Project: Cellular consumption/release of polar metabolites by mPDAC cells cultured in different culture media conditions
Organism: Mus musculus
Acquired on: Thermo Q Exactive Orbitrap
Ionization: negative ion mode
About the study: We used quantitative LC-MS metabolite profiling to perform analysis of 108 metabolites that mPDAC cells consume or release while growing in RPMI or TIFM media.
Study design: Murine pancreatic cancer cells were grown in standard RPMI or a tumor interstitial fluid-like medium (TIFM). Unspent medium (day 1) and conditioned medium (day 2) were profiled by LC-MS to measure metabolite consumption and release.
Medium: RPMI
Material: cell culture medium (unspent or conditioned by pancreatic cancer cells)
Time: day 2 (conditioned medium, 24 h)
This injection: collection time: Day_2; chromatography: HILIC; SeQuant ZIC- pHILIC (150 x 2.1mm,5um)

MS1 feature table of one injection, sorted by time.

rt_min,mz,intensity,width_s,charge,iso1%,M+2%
0.09,131.036,2.7e4,15,-,-,-
0.11,76.971,1.1e5,9,-,-,-
0.13,159.509,3.3e4,7,-,-,-
0.19,96.978,1.3e5,35,-,-,-
0.32,76.971,1.1e5,27,-,-,-
0.36,137.968,2.6e4,11,-,-,-
0.42,638.019,2.1e4,12,-,-,-
0.46,104.004,2.4e4,16,-,-,-
0.50,94.984,3.4e4,13,-,-,-
0.64,178.967,2.8e4,13,-,-,-
0.72,76.971,9.8e4,7,-,-,-
0.72,104.004,2.4e4,24,-,-,-
0.72,137.992,2.3e4,56,-,-,-
0.76,94.978,3.6e4,61,-,-,-
0.78,115.005,3.8e4,27,-,-,-
0.80,865.164,2.3e4,17,-,-,-
0.82,94.979,3.3e4,9,-,-,-
0.86,159.507,3.2e4,13,-,-,-
0.86,260.131,2.0e4,26,-,-,-
0.90,414.879,2.3e4,34,-,-,-
0.98,204.915,2.0e4,13,-,-,-
1.04,104.004,2.6e4,11,-,-,-
1.04,423.992,2.5e4,9,-,-,-
1.09,76.971,1.1e5,21,-,-,-
1.21,96.978,1.3e5,58,-,-,-
1.21,76.971,1.2e5,17,-,-,-
1.21,141.925,4.4e4,64,-,-,-
1.21,159.508,3.4e4,15,-,-,-
1.21,294.906,2.2e4,23,-,-,-
1.27,254.884,5.6e4,94,-,-,-
1.27,94.985,2.8e4,9,-,-,-
1.29,159.510,3.3e4,10,-,-,-
1.29,423.998,2.5e4,7,-,-,-
1.29,865.180,1.9e4,11,-,-,-
1.31,105.003,2.4e4,78,-,-,-
1.31,104.004,2.1e4,16,-,-,-
1.35,310.904,2.0e4,47,-,-,-
1.37,105.937,3.7e4,94,-,-,-
1.37,159.504,2.8e4,10,-,-,-
1.37,440.876,2.0e4,47,-,-,-
